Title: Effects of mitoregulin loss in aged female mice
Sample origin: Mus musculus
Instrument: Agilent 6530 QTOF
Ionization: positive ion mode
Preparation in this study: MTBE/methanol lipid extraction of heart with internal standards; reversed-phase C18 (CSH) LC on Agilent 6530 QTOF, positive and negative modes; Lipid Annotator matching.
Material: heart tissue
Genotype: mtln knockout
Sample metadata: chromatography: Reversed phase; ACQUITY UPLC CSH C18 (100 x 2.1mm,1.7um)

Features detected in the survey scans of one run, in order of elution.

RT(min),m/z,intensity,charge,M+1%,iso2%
12.26,989.793,1.9e3,-,-,-
12.27,1062.848,2.3e4,1,76,35
12.27,1076.862,1.1e4,1,79,36
12.27,947.713,7.2e3,1,67,-
12.28,997.727,2.3e4,1,74,28
12.28,1013.700,9.4e3,1,71,34
12.28,1021.802,4.9e3,1,39,-
12.28,1048.829,2.7e3,1,71,-
12.28,1074.849,2.3e3,1,86,-
12.28,960.794,2.0e3,-,-,-
12.29,756.688,2.8e3,1,56,19
12.30,680.691,6.6e3,1,54,15
12.30,1042.786,5.3e3,1,78,-
12.30,782.572,1.9e3,-,-,-
12.33,1044.801,1.2e4,1,74,34
12.33,866.725,1.2e4,1,64,-
12.33,1498.980,5.2e3,-,-,-
12.33,1114.870,2.1e3,1,69,34
12.34,1018.786,2.5e4,1,73,38
12.34,816.708,2.1e4,1,62,17
12.34,1521.980,1.3e4,1,89,49
12.34,1475.993,1.2e4,1,86,41
12.34,886.783,5.4e3,1,58,27
12.34,900.798,2.9e3,1,60,29
12.35,890.748,3.6e3,1,67,-
12.35,1088.862,3.2e3,1,83,35
12.36,916.742,1.4e4,-,-,-
12.36,987.829,1.9e3,-,-,-
12.36,960.824,1.7e3,1,63,-
12.37,1023.745,3.5e3,-,-,-
12.37,898.715,2.6e3,-,-,-
12.37,1455.002,2.4e3,-,-,-
12.37,1039.715,1.7e3,1,76,-
12.39,1543.036,1.3e4,1,105,56
12.39,821.664,3.9e3,1,59,-
12.39,1526.004,3.0e3,1,86,57
12.39,974.765,2.9e3,-,-,-
12.39,837.626,1.8e3,1,59,-
12.39,1547.989,1.7e3,1,80,70
12.40,1024.765,2.5e3,-,-,-
12.40,930.760,2.0e3,1,83,-
12.41,840.709,7.9e3,1,59,-
12.41,224.128,4.7e3,-,-,-
12.41,846.673,1.8e3,-,-,-
12.41,241.221,1.7e3,-,-,-
12.43,331.161,7.7e3,-,-,-
12.43,966.713,3.4e3,1,55,-
12.43,863.664,3.4e3,-,-,-
12.43,915.708,2.4e3,-,-,-
12.45,939.687,1.2e4,1,71,30
12.45,847.680,7.8e3,1,58,21
12.45,950.739,7.6e3,-,-,-
12.45,912.797,5.9e3,1,68,-
12.45,225.209,5.9e3,1,20,-
12.45,1015.848,4.2e3,1,52,-
12.45,211.193,3.3e3,-,-,-
12.45,911.761,2.3e3,-,-,-
12.45,980.815,1.9e3,1,81,-
12.46,1002.844,9.1e3,1,70,-
12.46,872.696,2.0e3,-,-,-
12.47,303.129,1.2e4,-,-,-
12.47,305.157,2.1e3,-,-,-
12.47,854.726,2.1e3,1,67,50
12.48,926.812,4.7e3,1,60,22
12.50,1015.718,1.4e4,1,68,32
12.50,1064.865,1.3e4,1,77,33
12.50,1038.850,1.3e4,1,71,30
12.50,989.702,1.3e4,1,67,37
12.50,1078.881,9.3e3,1,74,32
12.50,1052.864,9.3e3,1,66,28
12.50,1416.990,2.6e3,1,91,44
12.50,1024.825,2.6e3,-,-,-
12.50,982.794,2.0e3,-,-,-
12.52,901.652,5.2e3,1,58,32
12.52,1051.848,2.1e3,-,-,-
12.53,1049.763,1.9e3,-,-,-
12.54,873.696,1.6e4,1,62,21
12.54,897.701,1.5e4,1,59,-
12.54,947.721,8.4e3,1,68,-
12.54,913.671,6.0e3,1,60,-
12.54,889.670,5.7e3,1,58,-
12.54,953.834,5.4e3,1,42,-
12.54,963.686,3.2e3,1,70,-
12.55,938.817,1.4e4,1,64,26
12.55,1044.803,1.1e4,1,74,43
12.55,706.651,3.7e3,1,53,18
12.55,1018.777,3.6e3,-,-,-
12.55,765.097,2.6e3,-,-,-
12.55,986.786,2.0e3,1,67,-
12.56,1443.005,1.8e4,1,87,44
12.56,963.817,7.8e3,-,-,-
12.56,1012.833,4.4e3,1,73,-
12.56,1425.977,3.3e3,1,89,50
12.56,960.793,1.8e3,-,-,-
12.56,1042.829,1.7e3,1,85,-
12.58,623.004,6.4e3,2,77,-
12.58,1042.820,2.0e3,1,69,-
12.58,1447.963,1.7e3,1,95,-
12.59,976.830,9.3e3,1,63,-
12.59,1244.996,2.8e3,1,75,39
12.59,904.743,1.9e3,1,70,-
12.60,988.834,1.5e4,1,73,-
12.60,1457.999,3.3e3,1,81,47
12.60,830.725,2.8e3,1,56,27
12.61,915.686,1.5e4,1,62,29
12.62,1020.803,1.7e4,1,77,-
12.63,715.707,1.8e3,1,58,-
12.65,962.816,1.4e4,-,-,-
12.65,961.819,1.3e4,-,-,-
12.65,481.414,5.6e3,2,67,-
12.65,1481.004,2.1e3,-,-,-
12.66,932.770,8.3e3,1,69,33
12.66,1200.894,3.9e3,1,91,42
12.66,986.808,2.1e3,-,-,-
12.67,967.828,4.7e3,-,-,-
12.67,974.806,4.2e3,-,-,-
12.68,908.750,1.4e4,1,63,28
12.68,936.782,1.1e4,1,74,-
12.68,1478.009,8.6e3,1,92,53
12.68,1026.845,4.6e3,1,74,-
12.68,907.746,3.9e3,-,-,-
12.69,197.081,9.9e3,1,10,-
12.69,902.655,8.0e3,1,45,18
12.71,740.676,2.0e3,1,61,-
12.72,1502.006,3.7e3,1,75,44
12.72,1226.910,2.7e3,1,79,49
12.73,1519.035,1.3e4,1,95,58
12.73,956.773,4.2e3,1,76,-
12.75,766.694,7.4e3,1,57,-
12.75,1018.733,2.7e3,1,45,-
12.75,836.770,2.3e3,1,62,-
12.77,1038.850,1.3e4,1,79,-
12.77,989.703,1.1e4,1,73,102
12.77,1052.864,1.1e4,1,72,-
12.77,982.790,3.5e3,1,72,-
12.77,1050.845,2.3e3,-,-,-
12.77,1051.830,1.7e3,-,-,-
12.78,1040.862,1.3e4,1,65,26
12.78,1064.865,8.7e3,1,80,-
12.78,1046.821,6.4e3,1,82,35
12.78,857.741,2.3e3,-,-,-
12.79,999.750,2.4e4,1,74,-
12.79,1054.877,9.8e3,1,67,-
12.79,1015.718,9.2e3,1,75,49
12.79,1078.878,6.8e3,1,72,-
12.80,768.668,1.4e4,1,60,20
12.80,1545.049,3.2e3,1,104,53
12.80,876.676,2.0e3,1,70,37
12.81,317.144,1.5e4,1,14,-
12.81,862.784,7.3e3,1,69,-
12.81,797.662,6.2e3,1,53,22
12.81,876.798,5.6e3,1,60,26
12.82,813.647,2.8e3,-,-,-
12.82,305.157,2.3e3,-,-,-
12.84,261.130,6.4e3,1,13,-
12.85,823.676,1.3e4,1,54,17
12.85,1056.836,6.8e3,1,66,29
12.85,839.650,4.5e3,-,-,-
12.85,911.713,2.3e3,-,-,-
12.85,1141.891,1.9e3,1,67,31
12.86,888.797,1.5e4,1,65,22
12.86,902.812,1.1e4,1,63,23
12.86,906.752,9.1e3,1,70,-
12.88,492.404,1.8e3,-,-,-
12.90,937.740,2.0e3,-,-,-
12.91,941.697,1.9e4,1,67,-
12.92,932.768,1.2e4,1,70,-
12.92,168.120,1.7e3,-,-,-
12.93,1019.733,2.4e3,-,-,-
12.94,865.667,8.3e3,1,57,25
12.95,913.775,2.4e3,-,-,-
12.95,1427.993,2.3e3,1,90,39
12.97,1445.018,9.0e3,1,86,42
12.97,965.701,5.2e3,1,66,-
12.97,958.790,4.6e3,1,73,40
12.98,1040.862,1.7e4,1,77,60
12.98,1001.762,1.6e4,-,-,-
12.98,1054.879,1.2e4,1,69,61
12.98,1014.846,1.1e4,1,71,-
12.98,991.716,9.1e3,1,71,56
12.98,1066.877,8.8e3,1,79,-
12.98,1017.729,5.7e3,1,71,-
12.98,705.585,4.3e3,1,48,-
12.98,1478.006,3.5e3,-,-,-
12.98,1048.834,2.4e3,-,-,-
12.98,822.716,1.7e3,-,-,-
12.99,1001.751,1.6e4,-,-,-
12.99,891.680,1.4e4,1,59,-
12.99,771.702,9.6e3,1,33,10
12.99,1080.887,7.1e3,1,79,34
12.99,703.623,2.1e3,-,-,-
13.00,770.706,1.7e4,1,48,18
13.00,1454.002,1.6e4,1,91,43
13.00,784.715,7.9e3,1,55,22
13.00,683.600,3.2e3,1,47,-
13.00,1026.836,2.4e3,1,71,-
13.00,1052.863,2.1e3,-,-,-
13.00,878.715,1.9e3,-,-,-
13.00,756.684,1.8e3,-,-,-
13.01,977.759,1.0e4,-,-,-
13.01,1475.992,5.6e3,1,98,-
13.01,893.699,3.1e3,-,-,-
13.01,985.800,2.0e3,1,62,-
13.01,889.673,1.8e3,1,69,-
13.03,1022.820,1.0e4,1,77,-
13.03,1072.839,2.2e3,-,-,-
13.03,920.200,1.7e3,-,-,-
13.04,938.812,1.1e4,1,64,-
13.04,1073.827,1.7e3,1,61,-
13.05,926.797,1.1e4,-,-,-
13.05,1480.020,3.4e3,1,95,44
13.06,964.831,2.0e4,1,70,-
13.06,1499.057,7.8e3,1,36,-
13.06,778.604,3.9e3,2,96,-
13.06,886.759,2.4e3,-,-,-
13.07,978.851,2.4e4,1,70,-
13.07,1503.033,2.1e3,-,-,-
13.07,986.717,1.8e3,-,-,-
13.08,957.856,3.1e3,-,-,-
13.08,240.155,1.9e3,-,-,-
13.11,909.776,9.4e3,1,52,24
13.11,806.723,3.7e3,1,53,18
13.14,941.699,2.4e4,1,65,-
13.14,637.018,8.6e3,2,86,-
13.14,1273.025,2.9e3,1,85,43
13.16,688.603,9.6e3,1,53,14
13.16,977.826,8.6e3,-,-,-
13.16,369.350,3.1e3,-,-,-
13.16,930.826,2.9e3,1,63,-
13.17,1002.844,1.4e4,-,-,-
13.17,832.738,7.9e3,1,58,22
13.17,369.354,3.2e3,-,-,-
13.17,240.152,2.0e3,-,-,-
13.18,963.809,2.0e3,-,-,-
13.19,1228.919,3.6e3,1,92,42
13.19,478.389,2.7e3,-,-,-
13.19,988.821,2.4e3,-,-,-
13.20,866.735,6.3e3,1,71,-
13.20,1082.904,3.4e3,1,69,32
13.20,1048.832,2.6e3,1,77,-
13.22,1001.815,5.4e3,-,-,-
13.22,1068.887,4.2e3,1,79,45
13.22,1019.736,3.4e3,1,63,-
13.22,242.284,2.8e3,1,27,-
13.22,930.805,2.5e3,-,-,-
13.22,388.254,1.8e3,1,39,-
13.24,1042.874,1.2e4,1,77,-
13.24,943.838,4.3e3,-,-,-
13.25,977.761,2.1e4,1,67,-
13.25,989.844,1.7e4,-,-,-
13.25,495.429,1.0e4,2,75,-
13.25,1056.890,8.8e3,1,76,-
13.25,959.785,2.1e3,-,-,-
13.26,993.726,7.6e3,1,72,39
13.26,1057.889,7.0e3,-,-,-
13.26,863.708,3.9e3,-,-,-
13.26,1010.826,2.4e3,-,-,-
13.26,849.695,2.3e3,-,-,-
13.27,261.130,6.4e3,-,-,-
13.27,984.802,3.8e3,1,69,-
13.29,889.723,7.3e3,-,-,-
13.29,331.160,6.9e3,1,17,-
13.29,1003.781,4.7e3,-,-,-
13.29,887.765,3.2e3,1,41,-
13.29,905.708,3.0e3,-,-,-
13.30,838.783,3.4e3,-,-,-
13.30,765.575,3.4e3,-,-,-
13.30,815.655,1.8e3,-,-,-
13.30,227.205,1.7e3,-,-,-
13.31,768.704,1.1e4,1,50,17
13.31,882.750,8.7e3,1,63,-
13.31,1001.769,8.0e3,-,-,-
13.31,799.676,5.5e3,1,50,21
13.31,1017.730,2.7e3,-,-,-
13.31,1138.875,2.0e3,1,106,-
13.32,1022.815,7.8e3,-,-,-
13.32,1080.888,3.0e3,-,-,-
13.33,864.798,1.6e4,1,60,21
13.33,878.810,1.1e4,1,65,21
13.33,1066.873,3.9e3,1,85,-
13.33,913.742,2.3e3,-,-,-
13.35,908.767,2.4e4,1,72,-
13.35,1447.025,5.8e3,1,95,47
13.35,1421.013,2.4e3,1,83,44
13.36,978.837,1.6e4,1,68,-
13.37,969.726,2.0e4,1,64,-
13.37,1473.040,6.4e3,1,80,42
13.37,369.350,4.7e3,-,-,-
13.37,1456.021,2.2e3,1,73,35
13.37,986.800,1.9e3,-,-,-
13.40,825.691,1.7e4,1,58,20
13.40,1003.770,4.2e3,-,-,-
13.40,963.813,2.0e3,-,-,-
13.42,941.814,4.6e3,-,-,-
13.42,841.664,4.1e3,1,65,27
13.42,1084.874,2.2e3,1,75,32
13.42,915.774,2.0e3,-,-,-
13.43,1024.828,9.8e3,1,77,-
13.43,1655.401,3.5e3,1,56,-
13.43,1654.397,3.0e3,1,99,65
13.43,1500.052,2.6e3,1,53,22
13.43,986.814,2.3e3,-,-,-
13.43,939.745,2.2e3,-,-,-
13.44,867.680,1.6e4,1,60,27
13.44,960.800,1.3e4,1,68,-
13.44,1680.415,6.7e3,1,114,70
13.44,1499.056,2.9e3,1,81,48
13.44,888.787,2.2e3,-,-,-
13.48,1048.831,2.0e3,1,81,-
13.50,217.105,5.7e3,-,-,-
13.51,914.800,5.3e3,1,64,-
13.51,194.116,2.8e3,-,-,-
13.51,855.738,2.1e3,1,67,-
13.52,913.786,4.5e3,-,-,-
13.52,256.175,4.4e3,-,-,-
13.53,922.002,3.9e3,-,-,-
13.53,1068.869,2.2e3,-,-,-
13.53,1040.787,1.9e3,1,80,-
13.55,940.811,7.3e3,-,-,-
13.55,939.803,4.8e3,-,-,-
13.55,881.751,3.6e3,-,-,-
13.55,356.351,2.3e3,-,-,-
13.55,1043.869,2.0e3,-,-,-
13.55,300.145,1.8e3,-,-,-
13.56,887.765,4.1e3,1,64,-
13.56,1067.803,2.3e3,-,-,-
13.58,316.321,7.3e3,1,24,-
13.58,196.127,1.9e3,-,-,-
13.61,917.693,5.4e3,1,74,-
13.61,782.721,1.8e3,-,-,-
13.61,388.253,1.8e3,-,-,-
13.62,936.792,2.1e4,-,-,-
13.62,978.834,1.3e4,1,74,-
13.62,808.729,5.3e3,1,55,20
13.62,922.000,4.4e3,-,-,-
13.62,1070.895,2.1e3,1,77,-
13.63,808.741,5.7e3,-,-,-
13.63,912.791,5.0e3,-,-,-
13.63,880.754,1.7e3,-,-,-
13.64,943.705,2.0e4,1,65,-
13.64,1004.851,9.4e3,1,73,-
13.64,962.806,9.0e3,1,74,52
13.64,932.831,6.3e3,1,44,-
13.67,764.562,5.2e3,-,-,-
13.67,651.026,3.1e3,2,88,-
13.67,1011.879,3.1e3,-,-,-
13.67,673.586,1.9e3,1,44,-
13.67,990.821,1.9e3,-,-,-
13.67,987.813,1.7e3,-,-,-
13.68,919.831,4.2e3,-,-,-
13.68,906.773,3.9e3,-,-,-
13.68,1012.825,1.8e3,-,-,-
13.68,663.448,1.7e3,-,-,-
13.68,941.782,1.7e3,-,-,-
13.69,1044.883,8.7e3,1,75,-
13.70,969.724,2.4e4,1,64,-
13.70,931.815,1.5e4,-,-,-
13.70,1058.909,6.7e3,1,74,-
13.70,1027.842,4.2e3,-,-,-
13.70,1030.871,4.2e3,1,73,-
13.70,839.710,3.7e3,1,49,-
13.70,1423.035,2.6e3,-,-,-
13.71,905.771,1.1e4,-,-,-
13.71,945.860,9.3e3,1,43,-
13.71,995.745,3.8e3,-,-,-
13.71,837.739,3.5e3,1,36,-
13.71,990.841,2.2e3,-,-,-
13.72,979.781,1.1e4,-,-,-
13.72,261.131,6.3e3,1,14,-
13.72,866.730,6.1e3,1,34,13
13.72,906.788,4.1e3,-,-,-
13.72,1090.877,2.2e3,1,84,54
13.74,317.144,1.3e4,1,14,-
13.74,303.129,8.8e3,-,-,-
13.74,225.208,3.7e3,1,20,42
13.74,211.193,2.2e3,-,-,-
13.74,909.732,2.1e3,-,-,-
13.75,1000.837,2.4e4,-,-,-
13.75,317.146,1.2e4,1,15,-
13.75,891.743,1.2e4,1,63,29
13.75,331.160,6.2e3,1,15,-
13.75,224.128,3.3e3,-,-,-
13.75,239.223,2.9e3,1,19,36
13.75,648.464,2.4e3,1,32,-
13.76,972.873,4.3e3,-,-,-
13.76,806.573,2.7e3,-,-,-
13.76,770.737,2.3e3,1,55,-
13.76,305.157,2.0e3,-,-,-
13.78,509.447,3.7e3,2,80,-
13.80,945.735,2.4e4,1,64,28
13.80,971.747,1.5e4,1,64,29
13.80,980.859,1.2e4,-,-,-
13.80,919.721,9.9e3,-,-,-
13.80,877.730,7.3e3,-,-,-
13.80,1017.881,5.7e3,-,-,-
13.80,917.767,4.4e3,-,-,-
13.80,854.760,2.0e3,-,-,-
13.80,1013.840,1.7e3,-,-,-
13.82,1012.865,2.1e3,-,-,-
13.83,997.758,3.0e3,-,-,-
